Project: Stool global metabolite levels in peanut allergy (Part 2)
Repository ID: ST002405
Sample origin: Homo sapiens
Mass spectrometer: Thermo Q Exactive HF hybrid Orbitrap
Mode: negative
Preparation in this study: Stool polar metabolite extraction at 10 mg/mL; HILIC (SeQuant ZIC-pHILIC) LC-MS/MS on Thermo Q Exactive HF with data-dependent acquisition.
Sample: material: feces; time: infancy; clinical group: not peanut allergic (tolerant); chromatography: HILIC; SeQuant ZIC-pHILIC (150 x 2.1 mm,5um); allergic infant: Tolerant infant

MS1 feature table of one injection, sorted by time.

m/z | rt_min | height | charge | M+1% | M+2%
89.0387 | 15.78 | 4.8e4 | - | - | -
94.9962 | 15.78 | 3.7e4 | - | - | -
94.9919 | 15.78 | 3.4e4 | - | - | -
76.9689 | 15.82 | 5.0e4 | - | - | -
89.0382 | 15.84 | 4.0e4 | - | - | -
103.0391 | 15.84 | 4.0e4 | - | - | -
96.9687 | 15.87 | 1.7e5 | - | - | -
91.0388 | 15.87 | 6.5e4 | - | - | -
101.0234 | 15.87 | 4.9e4 | - | - | -
89.0079 | 15.91 | 4.8e4 | - | - | -
94.9626 | 15.91 | 3.9e4 | - | - | -
101.0598 | 15.93 | 1.1e5 | - | - | -
140.9649 | 15.95 | 1.2e5 | 1 | 10 | -
134.9604 | 15.95 | 5.2e4 | - | - | -
129.0550 | 15.97 | 4.0e4 | 1 | 12 | -
103.0391 | 15.99 | 3.7e4 | - | - | -
94.9965 | 15.99 | 3.5e4 | - | - | -
105.9350 | 16.02 | 4.7e4 | - | - | -
116.9277 | 16.02 | 3.9e4 | - | - | -
122.9668 | 16.06 | 1.5e5 | - | - | -
134.9604 | 16.06 | 5.7e4 | - | - | -
91.0389 | 16.08 | 6.8e4 | - | - | -
80.0107 | 16.10 | 5.9e4 | - | - | -
111.0191 | 16.12 | 5.4e4 | - | - | -
103.0390 | 16.12 | 3.8e4 | - | - | -
94.9961 | 16.16 | 3.7e4 | - | - | -
127.0757 | 16.18 | 5.1e4 | - | - | -
122.9667 | 16.27 | 1.7e5 | - | - | -
93.0178 | 16.27 | 3.5e4 | - | - | -
116.9277 | 16.31 | 8.3e4 | - | - | -
105.9351 | 16.31 | 3.9e4 | - | - | -
127.0757 | 16.31 | 3.8e4 | - | - | -
103.0391 | 16.31 | 3.6e4 | - | - | -
129.0550 | 16.38 | 4.4e4 | - | - | -
94.9965 | 16.38 | 3.7e4 | - | - | -
89.0084 | 16.40 | 4.6e4 | - | - | -
94.9631 | 16.40 | 3.8e4 | - | - | -
140.9649 | 16.42 | 1.1e5 | 1 | 9 | -
201.1352 | 16.42 | 9.6e4 | 1 | 6 | -
89.0387 | 16.42 | 4.9e4 | - | - | -
96.9763 | 16.42 | 4.6e4 | - | - | -
246.9296 | 16.44 | 7.4e4 | - | - | -
127.0757 | 16.46 | 4.8e4 | - | - | -
281.1077 | 16.46 | 4.3e4 | - | - | -
101.0234 | 16.49 | 4.2e4 | - | - | -
93.0179 | 16.49 | 3.5e4 | - | - | -
94.9918 | 16.51 | 3.8e4 | - | - | -
328.8790 | 16.60 | 4.3e4 | - | - | -
96.9763 | 16.60 | 3.9e4 | - | - | -
115.0756 | 16.63 | 1.6e5 | - | - | -
105.9350 | 16.65 | 4.4e4 | - | - | -
127.0757 | 16.72 | 3.8e4 | - | - | -
93.0178 | 16.80 | 3.7e4 | - | - | -
96.9763 | 16.82 | 4.8e4 | - | - | -
129.0550 | 16.82 | 4.0e4 | 1 | 10 | -
312.9016 | 16.82 | 3.8e4 | - | - | -
247.9116 | 16.82 | 3.8e4 | 2 | 20 | -
288.8865 | 16.82 | 3.6e4 | - | - | -
294.9034 | 16.87 | 6.9e4 | - | - | -
101.0234 | 16.87 | 4.3e4 | - | - | -
131.0706 | 16.87 | 3.4e4 | - | - | -
105.9350 | 16.89 | 5.0e4 | - | - | -
89.0384 | 16.89 | 4.7e4 | - | - | -
94.9961 | 16.91 | 3.6e4 | - | - | -
262.9074 | 16.93 | 3.4e4 | - | - | -
89.0085 | 17.00 | 4.2e4 | - | - | -
89.0387 | 17.02 | 4.9e4 | - | - | -
93.0178 | 17.02 | 4.3e4 | - | - | -
334.8960 | 17.06 | 4.3e4 | - | - | -
115.0393 | 17.09 | 3.9e4 | - | - | -
122.9667 | 17.11 | 1.7e5 | - | - | -
129.0550 | 17.18 | 3.5e4 | - | - | -
91.0389 | 17.20 | 6.7e4 | - | - | -
103.0390 | 17.24 | 3.8e4 | - | - | -
94.9962 | 17.24 | 3.7e4 | - | - | -
89.0385 | 17.27 | 5.0e4 | - | - | -
116.9277 | 17.27 | 4.8e4 | - | - | -
101.0234 | 17.27 | 4.2e4 | - | - | -
249.1453 | 17.31 | 6.4e4 | - | - | -
127.0757 | 17.33 | 4.0e4 | - | - | -
96.9763 | 17.37 | 4.7e4 | - | - | -
129.0549 | 17.37 | 4.0e4 | - | - | -
94.9631 | 17.37 | 3.9e4 | - | - | -
115.0392 | 17.37 | 3.6e4 | - | - | -
94.9966 | 17.37 | 3.5e4 | - | - | -
92.0205 | 17.40 | 6.4e4 | - | - | -
143.0707 | 17.40 | 4.3e4 | - | - | -
189.0725 | 17.48 | 4.1e4 | - | - | -
117.0184 | 17.50 | 5.7e4 | - | - | -
105.9350 | 17.54 | 5.2e4 | - | - | -
89.0385 | 17.54 | 5.1e4 | - | - | -
129.0549 | 17.54 | 4.9e4 | - | - | -
101.0233 | 17.54 | 4.3e4 | - | - | -
96.9762 | 17.57 | 4.4e4 | - | - | -
343.0108 | 17.57 | 4.3e4 | - | - | -
94.9960 | 17.57 | 4.0e4 | - | - | -
89.0085 | 17.57 | 3.6e4 | - | - | -
171.0745 | 17.59 | 1.0e5 | - | - | -
215.0645 | 17.59 | 8.2e4 | - | - | -
285.1543 | 17.59 | 7.5e4 | 1 | 13 | -
